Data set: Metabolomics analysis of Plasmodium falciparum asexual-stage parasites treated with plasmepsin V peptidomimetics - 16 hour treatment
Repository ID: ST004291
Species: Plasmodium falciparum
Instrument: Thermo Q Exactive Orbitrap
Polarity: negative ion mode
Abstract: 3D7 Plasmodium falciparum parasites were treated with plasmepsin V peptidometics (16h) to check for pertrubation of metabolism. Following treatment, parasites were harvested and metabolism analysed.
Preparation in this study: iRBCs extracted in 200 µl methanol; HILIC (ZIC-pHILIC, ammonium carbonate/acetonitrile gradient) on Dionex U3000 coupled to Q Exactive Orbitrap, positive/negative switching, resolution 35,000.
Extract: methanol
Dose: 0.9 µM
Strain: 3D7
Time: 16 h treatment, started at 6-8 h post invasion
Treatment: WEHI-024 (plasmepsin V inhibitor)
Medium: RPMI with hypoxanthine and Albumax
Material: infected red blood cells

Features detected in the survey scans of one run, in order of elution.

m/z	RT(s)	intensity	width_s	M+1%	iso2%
576.031	819	6.8e4	9	-	-
401.106	819	4.3e4	6	-	-
224.056	820	1.7e5	18	-	-
720.063	820	1.4e5	11	-	-
257.002	820	1.1e5	12	-	-
363.151	820	7.4e4	11	-	-
261.012	820	5.4e4	9	-	-
918.113	820	4.8e4	7	-	-
255.005	821	2.3e5	11	-	-
276.986	821	1.3e5	10	-	-
195.027	821	7.1e4	6	-	-
793.995	821	5.9e4	7	-	-
177.845	821	5.6e4	4	-	-
160.842	822	2.2e5	5	-	-
195.066	822	1.1e5	19	-	-
253.010	822	1.1e5	10	-	-
312.964	822	9.7e4	5	-	-
292.961	822	7.9e4	10	-	-
230.840	822	4.9e4	8	-	-
386.897	822	4.6e4	7	-	-
162.839	823	2.2e5	5	-	-
92.928	823	2.2e5	5	-	-
268.984	823	1.3e5	9	-	-
164.836	823	1.2e5	5	-	-
163.061	823	8.7e4	18	-	-
371.137	823	6.1e4	11	-	-
314.960	823	5.8e4	9	-	-
385.115	823	5.0e4	9	-	-
388.893	823	5.0e4	4	-	-
347.119	824	8.9e4	7	-	-
328.938	824	8.4e4	5	-	-
488.236	824	7.2e4	11	-	-
231.099	824	5.5e4	19	-	-
399.128	825	1.6e5	11	-	-
350.938	825	1.3e5	10	-	-
401.125	825	6.3e4	6	-	-
348.940	825	1.1e5	10	-	-
352.934	825	6.0e4	9	-	-
294.976	825	4.7e4	12	-	-
275.007	825	4.2e4	13	-	-
305.045	826	1.3e5	27	-	-
364.914	826	1.3e5	12	-	-
440.843	826	8.2e4	9	-	-
145.051	826	7.5e4	46	-	-
284.776	826	6.9e4	8	-	-
152.884	826	5.5e4	13	-	-
422.871	826	5.4e4	6	-	-
108.937	826	5.2e4	21	-	-
292.978	827	2.2e5	12	-	-
221.050	827	2.0e5	14	-	-
366.911	827	1.7e5	11	-	-
171.006	827	9.2e4	13	-	-
438.846	827	5.8e4	7	-	-
224.820	827	5.5e4	4	-	-
426.867	827	5.4e4	6	-	-
318.096	828	2.1e5	15	-	-
292.072	828	1.8e5	11	-	-
240.793	828	1.1e5	13	-	-
424.869	828	7.8e4	8	-	-
170.855	828	7.2e4	11	-	-
219.016	828	6.7e4	4	-	-
89.024	828	6.1e4	16	-	-
228.813	828	5.1e4	10	-	-
150.887	828	4.8e4	14	-	-
277.004	828	4.7e4	6	-	-
242.790	829	1.5e5	16	-	-
244.787	829	1.0e5	12	-	-
302.747	829	1.0e5	16	-	-
430.043	829	1.0e5	12	-	-
219.068	829	9.5e4	8	-	-
135.895	829	9.2e4	35	-	-
368.908	829	7.9e4	9	-	-
298.752	829	7.5e4	13	-	-
321.987	829	7.1e4	11	-	-
442.841	829	4.8e4	6	-	-
226.817	830	7.7e4	12	-	-
304.744	830	5.3e4	8	-	-
195.022	830	5.1e4	4	-	-
228.099	831	2.4e5	16	-	-
189.088	831	1.5e5	13	-	-
300.749	831	1.4e5	14	-	-
219.087	831	7.4e4	12	-	-
374.682	831	6.9e4	11	-	-
146.867	831	6.2e4	6	-	-
372.686	831	5.2e4	8	-	-
219.074	831	4.8e4	6	-	-
168.858	832	1.7e5	14	-	-
471.105	832	1.5e5	15	-	-
217.077	832	1.2e5	12	-	-
336.692	832	9.7e4	12	-	-
285.046	832	8.7e4	11	-	-
96.922	832	6.8e4	13	-	-
207.068	832	6.1e4	7	-	-
412.032	832	6.0e4	8	-	-
509.080	832	5.5e4	7	-	-
395.919	832	4.7e4	19	-	-
330.077	833	2.4e5	16	-	-
316.723	833	2.2e5	15	-	-
507.083	833	1.4e5	11	-	-
228.064	833	7.0e4	9	-	-
